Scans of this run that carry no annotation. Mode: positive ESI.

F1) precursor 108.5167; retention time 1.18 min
{"mz": [98.511, 97.520, 98.016, 97.027],
 "intensity": [100, 72, 55, 24]}

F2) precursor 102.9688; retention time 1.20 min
{"mz": [88.024, 79.019, 84.960, 97.029, 82.019, 81.015, 80.020, 91.024, 99.990, 79.063],
 "intensity": [100, 79, 57, 43, 19, 17, 15, 15, 11, 3]}

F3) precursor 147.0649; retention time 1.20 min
{"mz": [113.062, 124.016, 129.976, 117.960, 124.057, 101.059, 115.024, 129.056, 110.004, 111.042, 128.033, 130.055, 111.059, 106.010, 124.117, 88.951],
 "intensity": [100, 88, 56, 54, 53, 48, 48, 47, 46, 45, 42, 38, 35, 32, 10, 5]}

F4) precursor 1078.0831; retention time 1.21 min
{"mz": [157.086, 424.517, 613.913, 636.163, 458.427, 943.978, 183.944, 800.898, 649.971, 760.037, 158.085, 706.843, 945.962, 441.295, 690.912, 789.987, 1075.970, 947.898, 539.958, 945.014, 411.049, 944.965, 648.977, 620.712, 949.191, 947.144, 947.469, 613.307],
 "intensity": [100, 32, 31, 29, 26, 25, 24, 23, 22, 19, 18, 18, 17, 16, 14, 13, 13, 13, 11, 11, 9, 9, 8, 7, 7, 6, 6, 6]}

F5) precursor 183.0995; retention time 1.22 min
{"mz": [183.101, 159.970, 143.997, 141.958, 143.958, 158.078, 163.086, 97.966, 116.972, 134.071, 141.935, 139.987, 165.088, 127.993, 136.137, 166.944, 133.059, 98.039, 161.980, 152.063, 163.119, 163.967, 99.964, 142.974, 113.959, 120.088, 165.966, 175.035],
 "intensity": [100, 71, 52, 43, 40, 32, 32, 31, 29, 28, 28, 28, 28, 27, 26, 26, 26, 24, 23, 22, 22, 22, 21, 21, 21, 21, 19, 19]}

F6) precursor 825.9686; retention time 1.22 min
{"mz": [825.966, 587.483, 785.435, 636.480, 602.889, 470.924, 822.051, 698.966, 544.964, 787.584, 240.968, 266.872, 693.956, 277.924, 618.721, 539.265, 617.954, 315.915, 449.924, 337.905, 582.953, 695.960, 574.827, 429.947, 459.976, 583.929, 335.911, 355.896],
 "intensity": [100, 25, 24, 22, 21, 19, 19, 19, 19, 18, 18, 18, 17, 17, 17, 16, 16, 16, 15, 14, 14, 14, 14, 13, 13, 13, 13, 13]}

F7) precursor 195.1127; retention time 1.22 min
{"mz": [136.075, 127.032, 151.032, 176.980, 152.943, 130.959, 137.011, 153.052, 166.996, 164.072, 89.058, 181.052, 139.998, 176.063],
 "intensity": [100, 59, 58, 55, 53, 50, 49, 41, 41, 36, 35, 34, 20, 9]}

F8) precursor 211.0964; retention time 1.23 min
{"mz": [149.058, 187.032, 105.033, 153.056, 167.008, 125.991, 150.097, 107.066, 126.011, 193.945, 152.081, 174.987, 131.010, 163.964, 151.938, 193.015, 201.041],
 "intensity": [100, 53, 47, 38, 37, 36, 36, 36, 36, 35, 29, 25, 23, 23, 17, 17, 6]}

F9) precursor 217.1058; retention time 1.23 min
{"mz": [217.104, 85.103, 195.144, 183.039, 125.986, 157.019, 200.899, 173.086, 202.154, 165.016, 171.988, 189.049, 201.151, 127.980, 157.082, 144.013, 174.995, 133.938, 200.959, 137.021, 166.094, 142.066, 205.886, 213.160, 195.219, 195.050, 199.115, 197.017],
 "intensity": [100, 31, 25, 23, 22, 20, 19, 19, 19, 17, 17, 17, 17, 16, 16, 15, 15, 15, 13, 13, 12, 9, 7, 7, 6, 5, 4, 3]}

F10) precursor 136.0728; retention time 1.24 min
{"mz": [136.073, 133.979, 128.023, 95.080, 134.025, 83.086, 117.052, 122.000, 117.127],
 "intensity": [100, 17, 16, 15, 14, 13, 11, 11, 3]}

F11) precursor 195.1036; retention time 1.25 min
{"mz": [136.074, 176.970, 131.953, 133.098, 153.010, 125.986, 167.063, 190.983, 133.082, 82.028, 167.147],
 "intensity": [100, 63, 56, 53, 46, 45, 43, 41, 40, 39, 9]}

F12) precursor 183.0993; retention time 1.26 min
{"mz": [97.968, 183.099, 167.109, 113.963, 161.968, 149.043, 137.095, 98.002, 165.031, 177.129, 149.997, 125.991, 141.960, 99.966, 143.961, 116.974, 118.941, 125.059, 155.068, 117.975, 142.958, 165.054, 137.963, 141.923, 159.971, 97.988, 127.976, 165.082],
 "intensity": [100, 91, 73, 57, 45, 44, 40, 40, 39, 39, 37, 35, 35, 34, 34, 32, 30, 30, 30, 29, 28, 26, 25, 25, 25, 23, 20, 19]}

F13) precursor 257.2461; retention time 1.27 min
{"mz": [257.244, 83.082, 125.096, 85.101, 89.053, 181.054, 198.130, 187.024, 227.155, 189.977, 109.098, 107.048, 149.140, 213.041, 159.088, 226.918, 198.016],
 "intensity": [100, 62, 59, 55, 55, 52, 52, 50, 48, 44, 42, 41, 41, 40, 36, 35, 26]}

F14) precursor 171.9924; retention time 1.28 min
{"mz": [150.012, 111.040, 132.002, 155.106, 153.128, 113.096, 155.037, 167.987, 126.100, 141.114, 134.030, 148.970, 131.008, 161.049, 95.084, 83.013, 114.088, 147.995, 125.982, 140.085],
 "intensity": [100, 38, 35, 35, 32, 31, 31, 31, 30, 30, 26, 26, 25, 21, 21, 19, 19, 17, 8, 7]}

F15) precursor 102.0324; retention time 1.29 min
{"mz": [79.016, 88.024, 97.029, 100.034, 84.958, 79.000, 82.012, 91.024, 99.986, 88.095, 99.946, 91.066],
 "intensity": [100, 91, 42, 26, 20, 18, 18, 14, 6, 5, 5, 4]}

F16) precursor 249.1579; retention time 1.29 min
{"mz": [136.074, 203.021, 240.097, 189.133, 183.017, 249.156, 229.995, 214.003, 199.087, 230.068, 215.070, 233.109, 171.055, 90.977, 137.070, 116.070, 138.022, 232.083, 225.015, 183.087],
 "intensity": [100, 44, 33, 28, 28, 28, 27, 24, 24, 21, 20, 20, 19, 17, 17, 16, 14, 14, 14, 5]}

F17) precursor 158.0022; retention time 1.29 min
{"mz": [116.980, 115.968, 95.970, 112.959, 139.031, 139.088, 127.953, 141.964, 106.986, 114.968, 125.003, 134.037, 139.071, 158.003, 112.002],
 "intensity": [100, 78, 71, 71, 63, 61, 57, 57, 54, 54, 53, 53, 53, 51, 45]}

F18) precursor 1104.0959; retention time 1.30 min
{"mz": [183.097, 179.075, 182.084, 943.962, 624.541, 724.380, 707.738, 181.081, 883.003, 944.006, 968.387, 185.077, 974.429, 922.006, 185.118, 626.677, 1027.395, 599.448, 504.882, 610.885, 811.216, 944.996, 454.928, 967.910, 539.926, 922.997, 1002.201, 570.726],
 "intensity": [100, 25, 22, 21, 20, 20, 19, 19, 18, 18, 17, 16, 16, 15, 15, 15, 15, 15, 14, 14, 13, 13, 13, 12, 11, 10, 8, 8]}

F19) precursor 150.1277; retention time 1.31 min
{"mz": [150.128, 132.006, 146.031, 102.969, 93.069, 132.935, 142.054, 137.002, 138.048, 90.977, 95.090, 128.018, 95.067, 135.108, 110.004, 115.075, 131.955, 130.967, 88.015, 85.931, 88.041, 134.095, 105.982, 84.961, 110.054],
 "intensity": [100, 4, 4, 3, 3, 3, 2, 2, 2, 2, 2, 2, 2, 2, 2, 2, 2, 2, 2, 2, 2, 1, 1, 1, 1]}

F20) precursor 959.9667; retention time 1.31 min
{"mz": [959.972, 752.026, 957.969, 713.962, 353.168, 764.389, 297.957, 940.990, 836.003, 565.958, 850.706, 646.566, 825.941, 413.866, 735.429, 816.730, 606.941, 643.963, 707.087, 545.136, 561.077, 826.965, 952.014, 416.912, 318.940],
 "intensity": [100, 41, 34, 30, 29, 25, 24, 24, 24, 23, 23, 22, 22, 21, 21, 18, 17, 17, 17, 17, 12, 9, 9, 7, 3]}

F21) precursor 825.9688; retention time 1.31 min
{"mz": [825.963, 431.934, 230.929, 709.545, 411.001, 560.813, 586.027, 559.914, 582.645, 583.931, 245.892, 558.986, 412.927, 451.944, 503.194, 263.899, 467.919, 673.525, 673.923, 625.014, 229.926, 695.960, 540.902, 254.927, 376.930, 482.225, 452.930, 714.031],
 "intensity": [100, 12, 12, 12, 12, 12, 12, 11, 11, 11, 11, 11, 11, 11, 11, 10, 10, 9, 9, 9, 8, 8, 8, 8, 8, 8, 8, 8]}

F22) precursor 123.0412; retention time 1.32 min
{"mz": [91.028, 102.032, 79.021, 100.030, 104.006, 88.023, 97.988, 86.991],
 "intensity": [100, 98, 88, 88, 69, 64, 62, 58]}

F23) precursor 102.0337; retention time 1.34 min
{"mz": [88.022, 79.017, 100.033, 97.026, 91.023, 79.031, 83.051, 100.004, 80.019, 82.015, 79.113, 84.959, 92.077, 88.095, 79.065, 90.884, 88.054],
 "intensity": [100, 53, 32, 26, 23, 12, 11, 11, 10, 10, 9, 7, 5, 5, 4, 3, 3]}

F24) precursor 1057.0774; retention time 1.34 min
{"mz": [943.990, 132.114, 278.067, 391.933, 472.273, 620.717, 1049.888, 850.857, 922.022, 944.244, 137.074, 444.503, 701.536, 766.112, 114.104, 945.014, 987.306, 949.296, 273.137, 367.111, 764.895, 838.116, 517.115, 826.931, 944.943, 563.938, 568.977, 944.082],
 "intensity": [100, 37, 34, 32, 31, 30, 30, 29, 29, 28, 27, 26, 25, 25, 24, 24, 24, 23, 23, 23, 23, 22, 20, 19, 19, 18, 18, 18]}

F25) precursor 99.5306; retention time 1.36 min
{"mz": [97.030, 79.015],
 "intensity": [100, 62]}

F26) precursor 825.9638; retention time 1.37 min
{"mz": [825.959, 601.946, 581.928, 321.929, 378.904, 499.980, 823.015, 467.945, 452.931, 579.939, 233.930, 628.232, 195.083, 464.812, 247.903, 296.993, 431.906, 358.899, 603.240, 585.936, 582.935, 373.938, 596.976, 637.947, 820.163, 489.119, 822.005, 339.290],
 "intensity": [100, 23, 22, 22, 21, 21, 20, 19, 18, 18, 17, 17, 17, 17, 16, 16, 16, 15, 15, 15, 14, 14, 14, 14, 13, 13, 13, 12]}

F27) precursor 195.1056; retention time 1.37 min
{"mz": [136.073, 177.121, 130.971, 149.040, 159.985, 133.087, 176.100, 91.053, 172.976, 149.950, 154.968, 137.056, 150.990, 153.054, 84.954, 158.970, 166.970, 144.146],
 "intensity": [100, 58, 56, 54, 51, 50, 50, 48, 45, 44, 42, 41, 41, 39, 39, 38, 33, 12]}

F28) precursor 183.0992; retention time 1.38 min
{"mz": [183.098, 141.958, 161.970, 97.966, 142.973, 131.969, 125.057, 83.899, 117.979, 143.996, 163.081, 170.977, 127.975, 156.018, 165.092, 143.960, 123.975, 137.097, 158.983, 157.074, 113.959, 111.040, 167.021, 155.040, 95.086, 123.079, 159.971, 164.061],
 "intensity": [100, 97, 24, 18, 17, 16, 15, 15, 14, 14, 14, 14, 13, 13, 13, 13, 12, 12, 12, 11, 11, 10, 10, 10, 9, 9, 9, 8]}

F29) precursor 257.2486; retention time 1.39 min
{"mz": [257.245, 131.104, 167.140, 103.076, 237.226, 193.151, 238.192, 151.037, 239.149, 163.107, 189.043, 194.004, 229.076, 234.033, 205.050, 233.042, 181.076, 217.033, 89.060, 238.063],
 "intensity": [100, 49, 48, 45, 44, 43, 42, 42, 40, 39, 35, 33, 33, 31, 29, 27, 16, 13, 8, 8]}

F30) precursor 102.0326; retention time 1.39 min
{"mz": [88.023, 79.016, 97.029, 94.900, 100.030, 84.079, 80.020, 82.019, 92.014, 97.121, 84.959, 91.001, 88.101, 80.073],
 "intensity": [100, 66, 33, 19, 15, 15, 15, 13, 13, 12, 12, 4, 3, 2]}

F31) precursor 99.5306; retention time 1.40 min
{"mz": [88.024, 79.018, 87.008, 88.006, 88.953, 77.993],
 "intensity": [100, 46, 33, 33, 32, 14]}

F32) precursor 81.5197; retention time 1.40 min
{"mz": [79.016],
 "intensity": [100]}

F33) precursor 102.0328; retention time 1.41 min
{"mz": [88.022, 79.017, 100.034, 97.030, 91.028, 100.101, 98.035, 84.958, 102.032, 93.092, 88.097, 91.980, 97.937],
 "intensity": [100, 93, 62, 42, 29, 18, 17, 17, 10, 9, 6, 6, 4]}

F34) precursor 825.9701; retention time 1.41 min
{"mz": [825.967, 469.925, 355.926, 467.928, 228.912, 705.929, 451.911, 576.489, 573.111, 579.661, 214.216, 772.040, 279.792, 413.421, 368.933, 655.397, 449.938, 490.432, 263.914, 581.935, 471.901, 454.924, 685.030, 431.943, 675.940, 693.940, 229.920, 358.899],
 "intensity": [100, 34, 31, 27, 26, 25, 25, 24, 24, 22, 22, 21, 20, 19, 19, 19, 19, 19, 18, 17, 16, 16, 15, 14, 14, 14, 14, 14]}

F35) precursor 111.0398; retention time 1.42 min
{"mz": [78.998, 100.012, 79.016, 88.020, 88.004, 91.030, 97.018, 77.996, 100.032, 100.078],
 "intensity": [100, 98, 83, 77, 49, 47, 47, 37, 33, 7]}

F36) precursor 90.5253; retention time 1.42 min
{"mz": [79.017, 88.024, 78.000, 88.996, 88.002],
 "intensity": [100, 88, 39, 24, 23]}

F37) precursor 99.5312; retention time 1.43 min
{"mz": [88.019, 91.030, 88.002, 79.018, 97.025],
 "intensity": [100, 47, 46, 44, 42]}

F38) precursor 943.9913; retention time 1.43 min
{"mz": [943.986, 666.335, 373.080, 226.999, 311.355, 359.951, 480.003, 592.825, 698.014, 903.912, 353.962, 431.087, 466.779, 830.690, 925.163, 296.232, 687.042, 842.750, 914.426, 458.726, 765.898, 770.045, 891.896, 663.943, 902.001, 258.038, 792.686, 492.921],
 "intensity": [100, 15, 15, 13, 13, 13, 12, 12, 11, 11, 11, 11, 11, 11, 11, 10, 10, 10, 10, 9, 9, 9, 9, 9, 9, 8, 8, 7]}

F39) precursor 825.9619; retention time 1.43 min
{"mz": [825.963, 132.983, 247.887, 655.850, 526.950, 275.898, 297.933, 476.999, 693.942, 711.943, 822.042, 539.672, 581.939, 243.895, 254.905, 673.929, 737.601, 472.546, 664.928, 312.955, 442.910, 821.997, 183.907, 246.880, 608.958, 645.959, 667.013, 596.956],
 "intensity": [100, 26, 24, 23, 23, 21, 20, 19, 19, 19, 19, 18, 18, 18, 18, 18, 17, 17, 17, 17, 17, 16, 16, 16, 16, 16, 16, 15]}

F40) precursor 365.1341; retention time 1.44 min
{"mz": [365.134, 233.072, 167.078, 238.945, 97.066, 302.149, 306.245, 363.168, 230.980, 208.927, 182.001, 309.174, 136.074, 251.100, 345.040, 361.009, 341.232, 293.955, 183.098, 279.157, 326.009, 327.034, 227.963, 199.056, 173.836],
 "intensity": [100, 45, 40, 38, 38, 36, 36, 35, 34, 32, 31, 30, 28, 28, 27, 27, 25, 25, 24, 24, 24, 23, 21, 18, 14]}

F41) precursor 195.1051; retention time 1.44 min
{"mz": [136.072, 82.025, 150.971, 82.986, 136.005, 154.090, 132.967, 137.074, 195.106, 113.938, 158.970, 128.018, 159.058, 151.115, 150.058, 135.048],
 "intensity": [100, 45, 42, 41, 39, 35, 34, 29, 28, 25, 25, 25, 25, 20, 18, 11]}

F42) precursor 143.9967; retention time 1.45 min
{"mz": [84.959, 144.000, 125.987, 126.978, 107.087, 97.100, 117.984, 135.043, 101.096, 122.026, 101.023, 124.044, 111.046, 125.101, 126.091, 102.973, 126.951, 104.016, 126.073, 103.078],
 "intensity": [100, 64, 61, 31, 26, 25, 25, 25, 24, 24, 22, 21, 20, 20, 18, 15, 14, 12, 7, 7]}

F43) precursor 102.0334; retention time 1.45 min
{"mz": [79.017, 88.023, 97.029, 89.024, 82.021, 84.957, 91.025, 100.032, 94.904],
 "intensity": [100, 81, 28, 13, 13, 13, 12, 12, 4]}

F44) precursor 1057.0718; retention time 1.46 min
{"mz": [943.990, 945.004, 132.113, 452.397, 445.469, 136.072, 875.609, 436.950, 751.934, 249.058, 312.054, 569.652, 863.981, 870.422, 931.701, 493.871, 891.064, 923.705, 952.617, 918.197, 925.848, 911.131, 931.932, 557.957, 939.773, 947.256, 581.805, 949.401],
 "intensity": [100, 75, 61, 60, 56, 48, 48, 45, 42, 41, 41, 38, 36, 35, 35, 34, 32, 31, 30, 29, 29, 28, 27, 25, 22, 22, 14, 14]}

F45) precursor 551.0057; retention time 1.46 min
{"mz": [526.986, 117.960, 536.989, 328.966, 548.231, 537.482, 538.004, 95.013, 527.508, 198.083, 229.040, 285.073, 526.507, 527.993, 115.961, 203.015, 238.051, 431.062, 528.976, 203.052, 509.612, 229.926, 235.198, 280.072, 186.942, 539.473, 260.936, 330.788],
 "intensity": [100, 87, 73, 56, 54, 50, 50, 48, 48, 47, 47, 47, 44, 44, 43, 43, 43, 42, 42, 41, 41, 40, 39, 39, 38, 37, 36, 36]}

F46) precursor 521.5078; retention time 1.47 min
{"mz": [507.491, 249.014, 498.489, 489.498, 499.482, 183.098, 269.009, 386.476, 489.547, 498.526, 422.916, 326.926, 451.483, 508.018, 198.862, 250.917, 264.125, 298.979, 454.923, 424.059, 510.520, 457.776, 475.696, 185.115, 502.177, 352.985, 377.967, 332.357],
 "intensity": [100, 85, 63, 42, 42, 40, 38, 38, 38, 38, 36, 34, 34, 33, 32, 31, 30, 30, 26, 25, 23, 22, 22, 17, 17, 14, 11, 5]}

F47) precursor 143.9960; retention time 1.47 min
{"mz": [84.960, 133.981, 125.068, 104.008, 125.092, 107.085, 125.982, 126.102, 98.962, 117.960, 98.102],
 "intensity": [100, 58, 55, 47, 42, 38, 38, 35, 32, 31, 28]}

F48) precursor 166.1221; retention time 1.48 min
{"mz": [143.997, 84.958, 125.989, 148.111, 116.957, 154.963, 140.040, 102.967, 118.075, 109.061, 117.071, 128.984, 130.965, 108.055, 145.051, 166.121, 148.958, 155.052, 145.971],
 "intensity": [100, 66, 59, 33, 33, 33, 30, 30, 30, 29, 27, 27, 27, 23, 22, 22, 15, 15, 13]}

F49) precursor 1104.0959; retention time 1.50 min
{"mz": [183.099, 181.094, 943.978, 184.106, 840.960, 470.799, 784.142, 790.900, 784.326, 944.061, 1059.953, 185.102, 470.976, 180.102, 752.780, 183.179, 965.726, 745.079, 735.084, 844.773, 776.814, 840.896, 908.664, 922.012, 369.132, 1041.956, 1059.895, 978.042],
 "intensity": [100, 20, 18, 15, 15, 13, 13, 13, 12, 12, 11, 11, 11, 10, 10, 9, 9, 9, 8, 8, 8, 8, 8, 8, 8, 8, 7, 7]}

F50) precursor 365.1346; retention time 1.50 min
{"mz": [239.050, 189.934, 183.101, 317.087, 304.107, 266.791, 207.110, 117.099, 239.238, 342.059, 301.057, 252.082, 279.130, 211.096, 144.125, 188.070, 363.115, 184.082, 328.356, 305.153, 361.270, 357.227, 215.874],
 "intensity": [100, 96, 81, 78, 76, 74, 68, 66, 66, 66, 65, 63, 63, 62, 60, 60, 59, 56, 54, 49, 49, 35, 9]}

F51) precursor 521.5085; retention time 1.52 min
{"mz": [498.494, 507.500, 507.995, 184.017, 210.126, 413.267, 489.502, 395.475, 152.985, 226.987, 517.024, 490.449, 232.914, 429.110, 489.454, 509.993, 190.972, 410.920, 428.891, 245.007, 323.219, 498.990, 485.552, 508.493, 342.921, 393.061, 474.095, 270.964],
 "intensity": [100, 83, 83, 54, 50, 48, 47, 44, 43, 41, 41, 39, 36, 36, 36, 36, 35, 35, 35, 34, 33, 33, 30, 30, 29, 27, 26, 26]}

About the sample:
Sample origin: Homo sapiens
Instrument: maXis
Extract: ethanol-water (1:1)
Method: maXis Impact, ESI positive
Material: phone surface swab
Time: 4 months after first collection (Time2)
Dataset: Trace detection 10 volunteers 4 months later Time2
